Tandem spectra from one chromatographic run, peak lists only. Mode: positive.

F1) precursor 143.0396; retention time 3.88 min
strong (>30%): 120.0237 97.0080
medium (5-30%): 78.9975 118.9675 138.0340 102.0134 69.0342 125.0232 60.9871
weak (<5%): 97.0287 97.0767

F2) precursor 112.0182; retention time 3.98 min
strong (>30%): 89.0024 98.0076
medium (5-30%): 88.0046
weak (<5%): 79.9969 70.9584 107.0128

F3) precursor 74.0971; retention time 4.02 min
strong (>30%): 74.0970 56.0503
medium (5-30%): 57.0343 57.0707

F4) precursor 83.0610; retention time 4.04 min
strong (>30%): 83.0608 69.9019
medium (5-30%): 55.0550
weak (<5%): 55.9913

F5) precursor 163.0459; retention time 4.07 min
strong (>30%): 139.9822 140.0298 116.9664 163.0459 80.9456
medium (5-30%): 98.9559 138.0342 121.9570 98.9758 122.0192 110.0125 73.0290
weak (<5%): 84.9601 56.9655

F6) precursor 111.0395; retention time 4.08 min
strong (>30%): 88.0047 97.0099
weak (<5%): 78.9993

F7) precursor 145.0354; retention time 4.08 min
strong (>30%): 122.0194
medium (5-30%): 121.9663 97.0080 145.0353 62.9298 78.9976
weak (<5%): 99.0445 60.9872 104.0090

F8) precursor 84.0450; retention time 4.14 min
strong (>30%): 84.0450
medium (5-30%): 56.0503

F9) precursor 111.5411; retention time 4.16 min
strong (>30%): 89.0024 88.0047 97.0100 98.0076
weak (<5%): 100.0134 79.9973 78.9996

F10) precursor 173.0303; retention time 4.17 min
strong (>30%): 122.0194 150.0142 132.0037
medium (5-30%): 99.0037 149.9787 130.9666 107.9508 131.9684 148.9771 173.0300 89.9403 72.9378 145.0354 125.9612

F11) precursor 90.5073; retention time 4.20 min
strong (>30%): 72.0814 56.9655
medium (5-30%): 72.0449
weak (<5%): 53.0726

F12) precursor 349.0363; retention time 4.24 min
strong (>30%): 349.0352
medium (5-30%): 326.0442
weak (<5%): 173.0587 325.8751 258.8664 336.0387 54.9174

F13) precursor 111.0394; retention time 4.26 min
strong (>30%): 88.0047 97.0099
weak (<5%): 78.9994 106.0152

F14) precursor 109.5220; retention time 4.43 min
strong (>30%): 87.0045
medium (5-30%): 98.0140 74.9982 96.0096 77.9992 71.9408
weak (<5%): 82.0655 67.0549 65.9930 84.0033 86.0069

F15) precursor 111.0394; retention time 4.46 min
strong (>30%): 88.0047 97.0099
weak (<5%): 78.9994 106.0150

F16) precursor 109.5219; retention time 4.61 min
strong (>30%): 87.0044
medium (5-30%): 98.0139 77.9992 74.9983 96.0096 82.0658

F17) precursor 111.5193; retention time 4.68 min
strong (>30%): 88.0047 89.0024 97.0099 98.0076
weak (<5%): 78.9994

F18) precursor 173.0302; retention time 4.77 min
strong (>30%): 122.0194 150.0141 132.0036
medium (5-30%): 99.0037 149.9789 148.9771 130.9665 131.9677 107.9507 173.0298 72.9376 89.9403 90.9480 145.0352

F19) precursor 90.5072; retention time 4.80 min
strong (>30%): 72.0813
medium (5-30%): 70.0655 50.4197 65.6710

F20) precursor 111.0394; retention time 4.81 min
strong (>30%): 88.0047 97.0099
medium (5-30%): 78.9994
weak (<5%): 106.0151

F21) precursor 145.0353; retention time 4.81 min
strong (>30%): 122.0194 121.9663
medium (5-30%): 62.9298 145.0353 97.0080 99.0444 78.9976 103.9559
weak (<5%): 104.0090 60.9873 71.0498 140.0298

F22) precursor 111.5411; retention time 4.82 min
strong (>30%): 89.0024 88.0047 97.0099 98.0076
weak (<5%): 79.9969 106.0148 78.9993 100.0133

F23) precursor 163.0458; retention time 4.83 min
strong (>30%): 140.0298 139.9822 163.0462 116.9664
medium (5-30%): 105.0337 80.9455 121.9569 80.9307 98.9560 145.0649 122.0196 138.0341 117.0702
weak (<5%): 98.9411

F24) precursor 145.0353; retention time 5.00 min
strong (>30%): 122.0194 121.9664
medium (5-30%): 145.0354 62.9298 97.0080 99.0444 78.9976
weak (<5%): 103.9557 71.0497 104.0090 60.9872

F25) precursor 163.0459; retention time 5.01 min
strong (>30%): 140.0298 139.9821 163.0460 116.9664
medium (5-30%): 80.9455 121.9572 105.0336 98.9561 80.9306 122.0194
weak (<5%): 138.0342 107.0855

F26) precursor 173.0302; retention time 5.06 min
strong (>30%): 122.0194 150.0141 132.0036
medium (5-30%): 99.0036 149.9795 131.9681 148.9771 130.9664 173.0298 107.9507 89.9403 145.0354 125.9612 90.9482

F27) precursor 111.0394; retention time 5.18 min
strong (>30%): 88.0047 97.0099
weak (<5%): 106.0152 78.9995

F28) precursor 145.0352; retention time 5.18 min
strong (>30%): 122.0194 121.9663
medium (5-30%): 145.0352 62.9297 97.0079 99.0444 78.9976 103.9558
weak (<5%): 104.0088 140.0298 71.0497

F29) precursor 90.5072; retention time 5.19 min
strong (>30%): 72.0814
medium (5-30%): 69.3525 51.1312

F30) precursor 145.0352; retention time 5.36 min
strong (>30%): 122.0193 121.9663
medium (5-30%): 145.0352 62.9297 97.0080 99.0443 78.9976
weak (<5%): 103.9558 140.0301 104.0088 60.9872

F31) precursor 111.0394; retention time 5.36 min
strong (>30%): 88.0047 97.0099
weak (<5%): 78.9994 106.0150

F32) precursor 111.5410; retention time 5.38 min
strong (>30%): 89.0023 88.0047 98.0076 97.0099
medium (5-30%): 100.0110
weak (<5%): 78.9995 57.9355 79.9972

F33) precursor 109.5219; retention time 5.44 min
strong (>30%): 87.0045
medium (5-30%): 98.0139 77.9992 96.0096 74.9982
weak (<5%): 67.0549 82.0658 72.9378 90.9482 86.0069

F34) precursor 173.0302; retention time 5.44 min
strong (>30%): 122.0193 150.0141 132.0036 99.0036
medium (5-30%): 173.0299 149.9792 148.9770 145.0352 131.9679 130.9664 89.9403 107.9507 125.9610 72.9377

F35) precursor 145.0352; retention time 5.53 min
strong (>30%): 122.0193 121.9663
medium (5-30%): 62.9297 145.0351 97.0079 99.0444 103.9558 78.9976
weak (<5%): 140.0300 104.0088 60.9871

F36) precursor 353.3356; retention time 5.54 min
strong (>30%): 85.0288 353.3352
weak (<5%): 285.2055

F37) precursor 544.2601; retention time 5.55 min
strong (>30%): 426.1846 462.2065 444.1963
medium (5-30%): 408.1743 440.1646 406.1582 424.1693 390.1638 476.1855 422.1540 467.2109 55.9351 458.1733 383.1662

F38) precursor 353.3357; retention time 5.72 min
strong (>30%): 85.0289 353.3354
medium (5-30%): 285.2056

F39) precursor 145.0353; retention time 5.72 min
strong (>30%): 122.0193 121.9663
medium (5-30%): 145.0352 62.9297 97.0079 99.0444 103.9559 78.9976 104.0090
weak (<5%): 140.0297 60.9871

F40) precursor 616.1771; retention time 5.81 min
strong (>30%): 616.1759 557.1627 498.1499 497.1418
medium (5-30%): 483.1266
weak (<5%): 482.1183 468.1027

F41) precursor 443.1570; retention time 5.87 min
strong (>30%): 267.1252 443.1581 145.0159 197.0474
medium (5-30%): 215.0572 199.0625 155.0003 143.0003 402.0884 181.0521 195.0313 177.0205 181.0146 157.0158

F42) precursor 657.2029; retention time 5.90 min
strong (>30%): 616.1759 557.1625 498.1502
medium (5-30%): 497.1415 483.1245 69.9726

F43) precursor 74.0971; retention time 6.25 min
strong (>30%): 74.0970 56.0502
medium (5-30%): 57.0342
weak (<5%): 57.0706 70.6180

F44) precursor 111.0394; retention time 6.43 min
strong (>30%): 88.0047 97.0099
weak (<5%): 78.9992 106.0153

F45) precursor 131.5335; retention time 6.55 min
strong (>30%): 86.0969
medium (5-30%): 122.0194 99.0035
weak (<5%): 88.0046 69.0705

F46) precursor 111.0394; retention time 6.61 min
strong (>30%): 88.0047 97.0099
medium (5-30%): 78.9993
weak (<5%): 100.0113 106.0150

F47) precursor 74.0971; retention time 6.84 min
strong (>30%): 74.0970
medium (5-30%): 56.0502 57.0342
weak (<5%): 57.0706 70.2726

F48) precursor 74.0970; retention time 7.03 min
strong (>30%): 74.0970
medium (5-30%): 56.0502 57.0343
weak (<5%): 57.0706

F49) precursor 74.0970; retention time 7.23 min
strong (>30%): 74.0970
medium (5-30%): 56.0502 57.0342
weak (<5%): 57.0706

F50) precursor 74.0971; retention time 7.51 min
strong (>30%): 74.0970
medium (5-30%): 56.0502 57.0342
weak (<5%): 57.0706

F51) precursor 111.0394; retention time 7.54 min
strong (>30%): 88.0047 97.0099
medium (5-30%): 78.9993
weak (<5%): 100.0117

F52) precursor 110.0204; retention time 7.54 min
strong (>30%): 87.0044
medium (5-30%): 77.9993 98.0139 96.0097 110.0203
weak (<5%): 69.0453

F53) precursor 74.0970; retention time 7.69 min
strong (>30%): 74.0970
medium (5-30%): 56.0502 57.0342
weak (<5%): 57.0707

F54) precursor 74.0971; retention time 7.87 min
strong (>30%): 74.0970
medium (5-30%): 56.0502 57.0342
weak (<5%): 69.5038 57.0706

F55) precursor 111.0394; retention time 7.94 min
strong (>30%): 88.0047 97.0099
weak (<5%): 100.0111 78.9992

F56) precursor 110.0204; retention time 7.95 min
strong (>30%): 87.0045
medium (5-30%): 77.9992 96.0097 98.0140 110.0203 69.0453
weak (<5%): 72.9375 74.9981 82.0656 90.9481

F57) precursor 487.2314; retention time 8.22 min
strong (>30%): 487.2299
medium (5-30%): 142.9385
weak (<5%): 407.2747 86.0967

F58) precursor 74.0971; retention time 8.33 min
strong (>30%): 74.0970
medium (5-30%): 56.0502 57.0342
weak (<5%): 57.0705

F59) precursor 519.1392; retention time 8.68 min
strong (>30%): 299.0610 91.0577 167.0553 149.0449 73.0475
medium (5-30%): 344.9757 283.0294 415.0387 266.9987 114.0737 281.0509 225.0429 239.0947 359.0300

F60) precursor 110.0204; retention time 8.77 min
strong (>30%): 87.0045
medium (5-30%): 69.0454 110.0201 77.9992 98.0139 96.0096
weak (<5%): 68.0501 93.0452 90.9481 82.0658 83.0609 72.9379 99.0140

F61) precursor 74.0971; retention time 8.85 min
strong (>30%): 74.0970
medium (5-30%): 56.0502
weak (<5%): 57.0342 57.0706

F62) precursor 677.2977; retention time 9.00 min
strong (>30%): 677.2963 409.1744 184.0735
medium (5-30%): 185.0774 86.0971 621.2344 125.0000 186.0776
weak (<5%): 181.0259 471.1324 409.2283 60.0814

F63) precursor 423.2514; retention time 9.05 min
strong (>30%): 359.2088 174.9898 189.0056 341.1974 116.9721 382.2235 116.9846 131.0002 142.9999 377.2188
medium (5-30%): 145.0155 158.9946 170.9949 423.2477

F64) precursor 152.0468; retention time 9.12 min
strong (>30%): 111.0204 88.0047 97.0099
medium (5-30%): 115.9643 133.9747 78.9994 138.9800 100.0146
weak (<5%): 116.9723 110.0715 120.0256

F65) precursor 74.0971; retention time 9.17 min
strong (>30%): 74.0970
medium (5-30%): 56.0502
weak (<5%): 57.0342 57.0705

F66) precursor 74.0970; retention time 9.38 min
strong (>30%): 74.0969
medium (5-30%): 56.0502
weak (<5%): 57.0706 57.0342 59.0736 58.0658

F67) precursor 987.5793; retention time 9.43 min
strong (>30%): 791.4321
medium (5-30%): 219.1742 987.5793

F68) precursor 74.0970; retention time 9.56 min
strong (>30%): 74.0970
medium (5-30%): 56.0502
weak (<5%): 57.0705 57.0343 58.0658 57.0454

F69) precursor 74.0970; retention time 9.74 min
strong (>30%): 74.0970
medium (5-30%): 56.0502
weak (<5%): 57.0706 57.0342 58.0658 57.0455

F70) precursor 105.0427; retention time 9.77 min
strong (>30%): 64.0189 105.0451
medium (5-30%): 55.0187 70.9483 70.9449 61.0849
weak (<5%): 54.0346 67.9156 71.0271 88.0224

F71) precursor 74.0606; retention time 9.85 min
strong (>30%): 74.0606
medium (5-30%): 56.0502
weak (<5%): 57.0706 57.0342

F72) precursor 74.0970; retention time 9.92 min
strong (>30%): 74.0970
medium (5-30%): 56.0502
weak (<5%): 57.0706 57.0341 58.0659 59.0736

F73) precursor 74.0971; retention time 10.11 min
strong (>30%): 74.0970
medium (5-30%): 56.0503
weak (<5%): 57.0343 57.0707 58.0659

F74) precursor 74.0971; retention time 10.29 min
strong (>30%): 74.0970
medium (5-30%): 56.0503
weak (<5%): 57.0343 57.0706 58.0658 59.0738

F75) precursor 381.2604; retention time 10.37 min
strong (>30%): 381.2609
medium (5-30%): 171.0627
weak (<5%): 340.9364 58.9610

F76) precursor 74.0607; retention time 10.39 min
strong (>30%): 74.0606
medium (5-30%): 56.0502
weak (<5%): 57.0342 58.0658 57.0706 59.0736

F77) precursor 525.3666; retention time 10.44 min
strong (>30%): 525.3672 466.3290
medium (5-30%): 440.3506
weak (<5%): 484.3612 72.9800 54.0204 127.0972 216.0250 243.1820 201.9235

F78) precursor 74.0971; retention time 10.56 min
strong (>30%): 74.0970
medium (5-30%): 56.0502
weak (<5%): 57.0342 57.0706 58.0658

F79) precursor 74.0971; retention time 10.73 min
strong (>30%): 74.0970
medium (5-30%): 56.0502
weak (<5%): 57.0342 59.0736 58.0659 57.0705

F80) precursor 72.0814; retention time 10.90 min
strong (>30%): 72.0814
medium (5-30%): 55.0550 57.0581
weak (<5%): 55.0186 56.0502 70.0657 54.0346 53.0393

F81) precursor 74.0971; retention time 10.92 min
strong (>30%): 74.0970
medium (5-30%): 56.0502
weak (<5%): 57.0342 58.0660 70.0952 57.0705 59.0736

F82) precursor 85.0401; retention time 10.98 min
strong (>30%): 68.0501 85.0401 58.0659
medium (5-30%): 56.0502 57.0454

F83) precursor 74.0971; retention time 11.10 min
strong (>30%): 74.0970
medium (5-30%): 56.0502
weak (<5%): 57.0342 59.0737 58.0660 57.0706

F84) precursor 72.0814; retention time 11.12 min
strong (>30%): 72.0814
medium (5-30%): 55.0550 57.0580 55.0186
weak (<5%): 56.0503 54.0346 70.0657 53.0393

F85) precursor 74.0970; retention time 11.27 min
strong (>30%): 74.0970
medium (5-30%): 56.0502
weak (<5%): 57.0343 58.0659 59.0736 57.0706

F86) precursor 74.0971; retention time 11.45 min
strong (>30%): 74.0970
medium (5-30%): 56.0502
weak (<5%): 57.0342 58.0658 59.0736

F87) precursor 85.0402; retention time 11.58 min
strong (>30%): 68.0501 85.0401 58.0659
medium (5-30%): 56.0503

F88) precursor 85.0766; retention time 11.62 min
strong (>30%): 85.0765
medium (5-30%): 68.0502 58.0659
weak (<5%): 57.0455 56.0502

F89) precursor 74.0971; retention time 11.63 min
strong (>30%): 74.0970
medium (5-30%): 56.0503
weak (<5%): 59.0736 57.0342 58.0659 57.0705

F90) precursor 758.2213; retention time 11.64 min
strong (>30%): 91.0578 299.0613 184.0734 167.0555 73.0474 114.0736 225.0429
medium (5-30%): 359.0277 149.0448 86.0969 429.0880 344.9754 239.0948 283.0300

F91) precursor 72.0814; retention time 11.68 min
strong (>30%): 72.0814
medium (5-30%): 55.0550 57.0580 55.0186
weak (<5%): 56.0502 70.0658 54.0346 53.0394

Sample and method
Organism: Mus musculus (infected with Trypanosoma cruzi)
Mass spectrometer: Q Exactive
Study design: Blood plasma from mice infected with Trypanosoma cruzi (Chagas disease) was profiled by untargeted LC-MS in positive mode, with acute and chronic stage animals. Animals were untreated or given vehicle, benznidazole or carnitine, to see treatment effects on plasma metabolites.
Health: acute Chagas disease
Latitude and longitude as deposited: 35.19 N, 97.44 W
Treatment: carnitine
Extract: methanol (100%)
Method: polar C18, positive mode, Q Exactive
Material: blood plasma
Project: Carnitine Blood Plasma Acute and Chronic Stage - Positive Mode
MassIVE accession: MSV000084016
